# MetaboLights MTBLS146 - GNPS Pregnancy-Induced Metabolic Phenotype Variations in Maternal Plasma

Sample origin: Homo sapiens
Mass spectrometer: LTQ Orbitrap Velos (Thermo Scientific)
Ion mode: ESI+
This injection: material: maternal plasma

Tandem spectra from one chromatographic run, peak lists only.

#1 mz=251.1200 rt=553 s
190.980; 48 / 204.973; 71
207.039; 51 / 218.987; 213
223.022; 999 / 233.113; 103

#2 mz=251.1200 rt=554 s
190.949; 47 / 204.930; 71
206.978; 67 / 218.985; 195
222.994; 999 / 233.105; 118

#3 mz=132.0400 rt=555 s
87.019; 86 / 88.121; 127
88.984; 999 / 100.026; 74
104.030; 59 / 105.123; 70
114.041; 48

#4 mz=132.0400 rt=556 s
86.121; 765 / 87.029; 80
88.035; 133 / 88.968; 999
99.994; 61 / 104.094; 63
105.026; 52 / 114.093; 43

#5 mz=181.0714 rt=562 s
121.145; 47 / 123.119; 41
124.098; 999 / 125.155; 71
135.077; 137 / 137.069; 111
149.052; 646 / 151.044; 141
153.158; 104 / 163.071; 508

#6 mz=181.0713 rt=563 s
121.092; 62 / 123.016; 64
124.071; 999 / 125.081; 45
135.014; 150 / 136.181; 50
137.069; 104 / 139.155; 63
149.002; 692 / 151.090; 138
153.116; 97 / 163.066; 581

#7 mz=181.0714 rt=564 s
105.113; 80 / 106.080; 94
121.110; 63 / 123.128; 91
124.077; 999 / 125.149; 71
135.143; 202 / 136.102; 46
137.122; 116 / 139.030; 88
149.004; 842 / 150.850; 168
153.082; 151 / 163.078; 841

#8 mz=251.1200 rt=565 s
147.083; 44 / 191.030; 48
204.991; 131 / 206.993; 45
219.003; 193 / 222.994; 999
233.082; 111

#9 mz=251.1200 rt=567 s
190.924; 55 / 204.997; 122
207.033; 70 / 219.082; 153
223.022; 999 / 233.096; 91

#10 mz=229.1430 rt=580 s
111.116; 79 / 129.101; 428
141.094; 42 / 147.056; 479
181.146; 86 / 193.136; 115
197.027; 93 / 211.134; 999

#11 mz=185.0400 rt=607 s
125.049; 109 / 139.039; 999
167.026; 458

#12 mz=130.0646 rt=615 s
74.080; 303 / 84.086; 999
85.111; 67 / 86.051; 104
87.020; 274 / 98.073; 82
99.086; 63 / 102.092; 356
103.071; 242 / 112.083; 252

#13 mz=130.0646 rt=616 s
74.064; 432 / 84.069; 999
86.069; 86 / 87.036; 240
102.114; 343 / 103.134; 295

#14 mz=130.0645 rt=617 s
74.105; 316 / 84.091; 999
85.010; 74 / 86.096; 74
86.945; 159 / 98.109; 80
99.058; 84 / 103.082; 236
112.126; 170

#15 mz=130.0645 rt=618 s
74.082; 236 / 84.076; 999
85.046; 82 / 86.059; 110
86.996; 241 / 88.105; 183
98.088; 84 / 99.112; 64
102.075; 361 / 103.063; 126
112.137; 166 / 113.127; 175

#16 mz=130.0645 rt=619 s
84.082; 999 / 85.085; 60
86.003; 100 / 87.053; 222
98.124; 75 / 99.129; 50
102.069; 310 / 103.060; 112
112.075; 145 / 113.108; 140

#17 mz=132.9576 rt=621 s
88.044; 231 / 88.981; 999
90.080; 40 / 91.108; 52
101.004; 879 / 105.045; 748
115.128; 42

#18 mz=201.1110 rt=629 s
111.117; 283 / 129.071; 923
147.100; 79 / 169.139; 44
173.155; 74 / 183.119; 999

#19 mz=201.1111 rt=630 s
111.082; 280 / 129.066; 867
147.032; 68 / 169.105; 79
173.094; 72 / 183.114; 999

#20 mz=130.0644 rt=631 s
74.100; 153 / 84.108; 999
87.029; 228 / 88.121; 218
98.090; 95 / 102.095; 382
103.085; 61 / 113.116; 101

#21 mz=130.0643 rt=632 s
74.075; 476 / 85.065; 343
86.110; 362 / 87.021; 999
98.122; 316 / 103.074; 284
112.060; 700

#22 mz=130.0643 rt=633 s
86.081; 421 / 87.102; 683
88.106; 622 / 97.118; 43
98.126; 222 / 99.110; 42
100.116; 63 / 102.121; 999
103.134; 139 / 112.148; 281
113.114; 349

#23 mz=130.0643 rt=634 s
84.097; 999 / 86.060; 122
87.009; 204 / 99.099; 51
102.121; 350 / 103.117; 49

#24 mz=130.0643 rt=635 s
84.106; 999 / 86.070; 98
87.122; 181 / 97.961; 64
99.138; 50 / 102.129; 300
103.134; 47 / 112.121; 148

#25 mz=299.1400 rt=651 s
198.130; 56 / 211.147; 58
212.149; 60 / 225.159; 57
226.157; 103 / 238.228; 77
239.194; 156 / 240.195; 199
253.177; 52 / 254.195; 172
255.238; 146 / 256.197; 61
257.203; 161 / 271.219; 999
272.193; 71 / 281.252; 101
282.200; 169 / 284.200; 262

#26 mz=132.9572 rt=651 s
87.108; 91 / 88.063; 96
88.986; 896 / 91.128; 54
101.014; 744 / 105.070; 999

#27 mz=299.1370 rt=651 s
198.092; 71 / 211.098; 53
212.120; 68 / 225.111; 57
226.126; 133 / 238.137; 73
239.164; 174 / 240.167; 199
253.204; 52 / 254.166; 155
255.196; 144 / 256.158; 65
257.151; 149 / 271.194; 999
272.218; 111 / 281.216; 93
282.188; 151 / 284.157; 266

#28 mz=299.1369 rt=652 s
198.103; 74 / 211.133; 51
212.153; 78 / 225.152; 78
226.173; 129 / 238.188; 63
239.168; 189 / 240.192; 224
253.256; 63 / 254.191; 162
255.213; 185 / 256.235; 74
257.202; 144 / 271.231; 999
272.190; 129 / 281.242; 117
282.227; 146 / 284.198; 304

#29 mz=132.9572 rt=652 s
86.113; 45 / 87.005; 93
88.001; 67 / 88.995; 853
101.033; 671 / 105.101; 999

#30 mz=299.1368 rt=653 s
198.094; 63 / 212.119; 65
225.125; 75 / 226.134; 137
227.151; 73 / 238.163; 72
239.162; 195 / 240.158; 207
253.192; 65 / 254.181; 152
255.189; 186 / 256.163; 66
257.174; 173 / 271.215; 999
272.174; 140 / 281.236; 127
282.182; 175 / 284.182; 292

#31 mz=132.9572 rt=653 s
87.085; 113 / 88.093; 86
88.990; 865 / 91.108; 66
101.066; 658 / 105.103; 999

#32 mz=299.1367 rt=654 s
198.136; 67 / 212.169; 85
225.159; 77 / 226.188; 129
227.222; 62 / 238.165; 78
239.186; 195 / 240.183; 218
253.206; 62 / 254.218; 139
255.231; 197 / 256.215; 79
257.223; 193 / 271.242; 999
272.229; 142 / 281.261; 115
282.221; 153 / 284.221; 270

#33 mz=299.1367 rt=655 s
198.141; 57 / 211.158; 65
212.165; 72 / 225.157; 65
226.182; 125 / 227.163; 53
238.206; 78 / 239.187; 186
240.198; 224 / 254.187; 154
255.218; 159 / 256.241; 73
257.229; 170 / 271.237; 999
272.237; 124 / 281.266; 108
282.250; 151 / 284.229; 264

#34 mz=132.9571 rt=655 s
87.069; 83 / 88.124; 74
88.991; 687 / 101.002; 494
105.077; 999

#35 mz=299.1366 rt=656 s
211.144; 57 / 212.146; 73
225.136; 63 / 226.155; 133
227.124; 55 / 238.181; 69
239.194; 175 / 240.161; 218
253.182; 61 / 254.174; 145
255.200; 160 / 256.141; 69
257.187; 157 / 271.215; 999
272.213; 129 / 281.244; 124
282.181; 159 / 284.194; 267

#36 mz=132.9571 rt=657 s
87.023; 69 / 88.044; 70
88.991; 802 / 101.028; 637
105.087; 999

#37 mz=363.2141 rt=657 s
121.118; 124 / 223.162; 60
225.177; 47 / 241.228; 77
249.231; 78 / 251.227; 76
267.251; 275 / 269.258; 136
279.250; 82 / 281.272; 155
285.286; 66 / 291.272; 179
297.304; 219 / 299.310; 64
309.288; 593 / 315.299; 70
327.305; 999 / 345.309; 547

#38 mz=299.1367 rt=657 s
211.110; 52 / 212.226; 79
225.100; 65 / 226.112; 132
227.173; 56 / 238.139; 74
239.145; 174 / 240.127; 225
253.181; 67 / 254.181; 149
255.206; 173 / 256.166; 80
257.168; 188 / 271.195; 999
272.197; 117 / 281.219; 130
282.183; 186 / 284.168; 271

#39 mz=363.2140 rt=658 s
121.093; 103 / 223.182; 54
241.244; 84 / 249.237; 85
251.205; 85 / 263.325; 60
267.247; 316 / 269.283; 155
279.245; 86 / 281.240; 162
285.278; 60 / 291.251; 176
297.260; 204 / 299.261; 62
309.278; 591 / 315.304; 85
327.315; 999 / 345.286; 545

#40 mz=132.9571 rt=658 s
88.059; 58 / 88.955; 740
101.019; 533 / 105.077; 999

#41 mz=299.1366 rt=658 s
198.152; 71 / 212.139; 70
225.151; 72 / 226.180; 125
227.195; 55 / 238.204; 67
239.188; 185 / 240.184; 242
253.278; 54 / 254.229; 160
255.235; 172 / 256.248; 74
257.238; 165 / 271.235; 999
272.219; 132 / 281.264; 127
282.206; 152 / 284.205; 260

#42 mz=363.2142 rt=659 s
121.108; 104 / 223.156; 66
225.172; 51 / 241.237; 77
249.222; 92 / 251.222; 79
267.258; 289 / 269.279; 181
279.259; 77 / 281.253; 176
285.294; 76 / 291.282; 191
297.296; 225 / 299.263; 69
309.294; 669 / 315.266; 80
327.279; 999 / 345.327; 630

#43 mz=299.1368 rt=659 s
198.139; 69 / 211.134; 50
212.158; 71 / 225.148; 62
226.170; 136 / 227.145; 55
238.201; 75 / 239.200; 186
240.193; 213 / 254.204; 151
255.215; 186 / 256.200; 86
257.193; 170 / 271.215; 999
272.204; 124 / 281.250; 138
282.208; 136 / 284.211; 256

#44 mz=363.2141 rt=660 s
121.092; 112 / 223.140; 54
225.178; 49 / 241.206; 72
249.223; 90 / 251.202; 80
267.231; 271 / 269.246; 154
279.232; 94 / 281.231; 148
285.261; 68 / 291.219; 161
297.280; 208 / 299.286; 52
309.268; 665 / 315.224; 83
327.288; 999 / 345.288; 584

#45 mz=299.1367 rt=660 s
198.087; 58 / 211.112; 60
212.140; 79 / 225.118; 75
226.118; 132 / 238.177; 66
239.157; 193 / 240.157; 220
253.183; 68 / 254.160; 150
255.175; 163 / 256.170; 93
257.200; 154 / 271.211; 999
272.185; 143 / 281.236; 162
282.207; 177 / 284.166; 262

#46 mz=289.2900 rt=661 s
88.092; 257 / 106.103; 999
107.067; 95 / 271.325; 81

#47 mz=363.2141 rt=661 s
121.098; 123 / 223.186; 58
225.267; 51 / 241.253; 89
249.261; 91 / 251.236; 79
267.268; 295 / 269.295; 175
279.269; 80 / 281.253; 154
285.353; 72 / 291.244; 177
297.283; 217 / 299.318; 76
309.304; 619 / 315.324; 61
327.316; 999 / 345.343; 647

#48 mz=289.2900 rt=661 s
88.123; 262 / 106.147; 999
107.106; 136 / 271.337; 115

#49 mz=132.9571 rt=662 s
87.029; 71 / 87.995; 67
88.979; 580 / 91.127; 49
101.008; 491 / 105.094; 999

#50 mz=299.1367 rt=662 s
198.113; 62 / 211.094; 53
212.152; 59 / 225.146; 75
226.120; 126 / 238.174; 78
239.162; 191 / 240.157; 246
253.258; 64 / 254.189; 171
255.193; 174 / 256.180; 76
257.192; 167 / 271.215; 999
272.200; 149 / 281.266; 201
282.199; 180 / 284.200; 283

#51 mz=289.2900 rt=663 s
88.109; 340 / 102.119; 103
106.123; 999 / 107.108; 81
270.324; 972 / 271.337; 231

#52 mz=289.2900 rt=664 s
88.104; 413 / 89.106; 47
102.138; 176 / 106.114; 999
107.097; 112 / 244.297; 96
271.333; 553

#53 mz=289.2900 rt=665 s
88.102; 387 / 89.103; 47
102.130; 233 / 106.125; 999
107.144; 126 / 271.337; 776

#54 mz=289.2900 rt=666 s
88.108; 413 / 89.101; 50
102.109; 212 / 106.123; 999
107.125; 120 / 271.332; 696

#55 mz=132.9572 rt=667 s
87.101; 73 / 88.988; 951
91.099; 95 / 101.054; 586
105.105; 999

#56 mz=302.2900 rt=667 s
103.136; 84 / 104.117; 249
131.155; 138 / 132.120; 656
150.142; 48 / 158.182; 77
173.176; 116 / 176.178; 47
183.196; 221 / 201.196; 999
202.178; 415 / 207.195; 68
220.226; 41 / 285.252; 941

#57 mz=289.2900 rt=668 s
88.141; 201 / 102.154; 107
106.119; 516 / 107.122; 51
244.345; 76 / 270.365; 999
271.358; 209

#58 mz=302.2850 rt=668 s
103.065; 90 / 104.096; 288
115.121; 41 / 131.111; 163
132.098; 790 / 150.110; 79
158.160; 119 / 173.145; 119
176.134; 106 / 183.137; 241
201.135; 999 / 202.161; 424
207.162; 56 / 220.182; 41
228.241; 94 / 246.305; 164
285.260; 816

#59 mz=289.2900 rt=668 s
88.106; 396 / 102.137; 194
106.100; 999 / 107.109; 112
244.307; 128

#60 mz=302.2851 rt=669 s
103.116; 123 / 104.102; 263
131.095; 206 / 132.119; 798
141.130; 44 / 150.103; 64
155.155; 56 / 158.150; 107
159.126; 41 / 173.150; 117
176.153; 90 / 183.161; 207
201.154; 999 / 202.129; 400
220.132; 56 / 228.242; 97
246.276; 141 / 285.267; 724
